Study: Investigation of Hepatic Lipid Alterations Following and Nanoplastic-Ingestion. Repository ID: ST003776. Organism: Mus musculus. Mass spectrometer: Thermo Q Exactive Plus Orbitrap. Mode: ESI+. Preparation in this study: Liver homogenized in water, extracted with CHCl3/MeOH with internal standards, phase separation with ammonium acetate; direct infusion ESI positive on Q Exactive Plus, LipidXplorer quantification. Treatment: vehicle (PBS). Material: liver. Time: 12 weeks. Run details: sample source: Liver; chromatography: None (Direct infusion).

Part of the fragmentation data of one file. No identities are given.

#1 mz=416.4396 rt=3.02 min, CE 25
> 136.0837 32
> 135.0804 56
> 133.0648 14
> 120.0890 587
> 119.0857 1000
> 107.0859 17
> 91.0547 10
> 69.0342 14

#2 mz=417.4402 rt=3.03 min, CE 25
> 136.0837 36
> 135.0804 61
> 133.0647 14
> 121.0923 162
> 120.0890 636
> 119.0857 1000
> 108.0892 10
> 107.0859 21
> 69.0342 15

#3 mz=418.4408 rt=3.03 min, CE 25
> 400.7351 32
> 392.2218 26
> 215.1276 57
> 137.0871 13
> 136.0837 45
> 135.0804 45
> 134.0681 13
> 133.0859 24
> 133.0647 14
> 122.0957 38
> 121.0923 273
> 120.0890 930
> 119.0857 1000
> 111.0443 13
> 108.0892 14
> 107.0859 19
> 105.0702 15
> 99.0445 14
> 91.0547 13
> 89.0602 36
> 87.0446 36
> 69.0342 24

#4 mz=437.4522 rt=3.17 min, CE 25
> 303.1199 1000

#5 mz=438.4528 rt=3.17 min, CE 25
> 438.1963 1000

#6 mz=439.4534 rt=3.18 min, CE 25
> 383.1400 600
> 327.0775 1000
> 309.1328 59
> 253.0703 79
> 235.0598 25
> 209.0806 26
> 207.0650 40
> 181.0493 59
> 163.0752 35
> 161.0596 28
> 89.0602 31
> 57.0707 225

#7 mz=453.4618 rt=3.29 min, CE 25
> 453.1670 1000

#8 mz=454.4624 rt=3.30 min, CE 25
> 313.2733 819
> 199.1328 1000

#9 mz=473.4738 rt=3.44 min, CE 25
> 59.0612 1000

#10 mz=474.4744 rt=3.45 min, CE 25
> 119.0857 12
> 89.0602 12
> 87.0446 12
> 60.0565 1000
> 59.0612 913

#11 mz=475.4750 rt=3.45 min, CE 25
> 419.2311 12
> 363.1693 26
> 307.1090 12
> 251.0464 15
> 107.0495 13
> 89.0603 14
> 61.0598 40
> 61.0535 38
> 60.0565 1000
> 59.0612 604

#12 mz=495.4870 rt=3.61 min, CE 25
> 439.2027 900
> 383.1400 654
> 327.0775 1000
> 251.0463 20
> 215.1277 16
> 202.1071 22
> 199.1327 23
> 184.0732 20
> 133.0859 20
> 123.1169 26
> 109.1014 16
> 104.1073 15
> 102.0917 14
> 95.0860 24
> 91.0547 23
> 89.0602 41
> 87.0446 16
> 84.0813 12
> 81.0705 26
> 71.0862 18
> 67.0550 13
> 57.0707 308

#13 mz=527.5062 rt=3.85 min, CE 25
> 113.1076 1000

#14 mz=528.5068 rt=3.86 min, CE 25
> 114.1109 242
> 113.1076 1000

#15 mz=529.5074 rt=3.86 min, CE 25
> 215.1277 12
> 202.1072 14
> 199.1328 10
> 143.0161 23
> 133.0859 12
> 123.1170 13
> 119.0857 41
> 115.1143 36
> 115.1079 10
> 114.1109 379
> 113.1076 1000
> 102.0917 34
> 89.0602 24
> 55.0187 11

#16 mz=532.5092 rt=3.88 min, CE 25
> 515.4127 1000
> 347.2246 32
> 329.2141 169
> 179.0372 10
> 161.0266 60
> 143.0161 903
> 115.0215 193
> 89.0061 232
> 73.0291 38
> 71.0863 18
> 57.0707 24
> 55.0187 412

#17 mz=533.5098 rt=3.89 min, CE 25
> 516.4160 1000
> 515.4124 13
> 348.2281 21
> 347.2246 13
> 330.2175 94
> 329.2141 66
> 161.0266 50
> 144.0194 154
> 143.0161 659
> 116.0248 24
> 115.0215 122
> 90.0095 16
> 89.0061 183
> 73.0291 26
> 71.0862 13
> 57.0707 21
> 56.0221 32
> 55.0187 313

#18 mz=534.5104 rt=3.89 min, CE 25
> 517.4182 968
> 517.4075 625
> 349.2203 47
> 331.2201 77
> 331.2098 154
> 330.2175 124
> 329.2143 48
> 163.0224 69
> 161.0266 64
> 145.0119 1000
> 144.0195 402
> 143.0161 851
> 117.0173 174
> 116.0248 60
> 115.0214 187
> 91.0019 221
> 90.0094 49
> 89.0061 276
> 73.0291 80
> 57.0707 49
> 56.0221 95
> 55.0187 925

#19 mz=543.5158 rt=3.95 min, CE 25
> 437.1931 19
> 199.1327 14
> 133.0859 17
> 129.1023 1000
> 112.0998 38
> 89.0603 33
> 87.0446 13

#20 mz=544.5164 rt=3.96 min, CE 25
> 438.1966 12
> 415.2115 11
> 215.1278 13
> 202.1074 11
> 201.1121 35
> 184.0734 360
> 133.0860 25
> 130.1591 1000
> 130.1057 145
> 129.1024 626
> 125.0000 15
> 119.0858 57
> 112.0998 23
> 104.1074 22
> 99.0445 10
> 89.0603 45
> 87.0447 16
> 86.0970 35
> 74.0972 13
> 73.0292 11
> 57.0708 14

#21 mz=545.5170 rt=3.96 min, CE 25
> 511.8087 33
> 215.1278 47
> 202.1074 46
> 201.1121 27
> 199.1328 56
> 185.0766 64
> 184.0734 349
> 133.0860 58
> 131.1625 339
> 130.1591 1000
> 130.1057 148
> 129.1024 408
> 123.1171 41
> 119.0858 79
> 113.1076 35
> 111.0444 33
> 89.0603 110
> 87.0446 44
> 86.0970 39
> 81.0705 32
> 73.0292 28
> 59.0613 47

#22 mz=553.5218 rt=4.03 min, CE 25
> 497.2716 962
> 215.1278 468
> 133.0860 588
> 89.0603 1000

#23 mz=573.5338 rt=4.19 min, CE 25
> 202.1073 11
> 123.1170 12
> 95.0860 15
> 89.0603 13
> 81.0705 20
> 67.0550 15
> 59.0612 1000

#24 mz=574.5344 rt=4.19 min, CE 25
> 507.3165 16
> 215.1277 11
> 202.1073 11
> 199.1328 169
> 187.1329 14
> 160.1695 11
> 133.0860 19
> 123.1170 14
> 109.1015 17
> 102.0918 10
> 95.0860 11
> 89.0603 34
> 87.0447 12
> 81.0705 19
> 67.0550 16
> 60.0565 1000
> 59.0612 650

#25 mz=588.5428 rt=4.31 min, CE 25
> 215.1276 11
> 202.2163 15
> 202.1073 11
> 201.1119 24
> 199.1327 12
> 174.1851 1000
> 156.1746 12
> 133.0859 21
> 123.1170 12
> 102.0917 11
> 89.0602 38
> 87.0446 11
> 74.0971 49
> 73.0291 10
> 62.0609 13

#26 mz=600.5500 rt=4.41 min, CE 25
> 415.2112 14
> 314.2768 17
> 313.2734 18
> 216.1229 12
> 215.1276 36
> 199.1328 16
> 186.2216 1000
> 135.0805 14
> 133.0859 14
> 123.1170 17
> 119.0857 95
> 109.1015 14
> 102.0917 30
> 95.0860 26
> 91.0548 12
> 89.0603 28
> 85.1018 17
> 83.0861 13
> 81.0705 29
> 71.0863 28
> 67.0550 24
> 57.0707 40

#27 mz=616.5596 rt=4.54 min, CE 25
> 599.5062 59
> 230.2477 86
> 229.1432 21
> 216.1230 13
> 215.1276 25
> 202.2163 1000
> 202.1802 275
> 202.1073 18
> 199.1327 16
> 184.2059 12
> 143.0161 61
> 133.0859 22
> 123.1169 20
> 102.0917 24
> 89.0602 36
> 89.0061 15
> 87.0446 12
> 84.0814 15
> 81.0705 11
> 62.0609 20
> 57.0707 11
> 55.0187 28

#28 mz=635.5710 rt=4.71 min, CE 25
> 618.5167 22
> 600.5059 13
> 338.2766 15
> 337.2732 15
> 314.2766 14
> 313.2733 14
> 221.1105 1000
> 215.1277 16
> 199.1328 32
> 133.0859 17
> 123.1170 12
> 109.1015 11
> 102.0917 10
> 95.0860 12
> 89.0602 31
> 87.0446 12
> 81.0705 15
> 67.0550 11

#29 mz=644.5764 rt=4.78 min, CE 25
> 264.2682 15
> 230.2476 1000
> 215.1276 16
> 212.2370 12
> 62.0609 11

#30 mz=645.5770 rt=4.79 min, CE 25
> 627.5018 10
> 265.2716 12
> 264.2682 11
> 231.2510 559
> 230.2477 1000
> 215.1277 14
> 212.2371 12
> 102.0917 14
> 89.0602 20
> 62.0609 19
> 57.0707 12
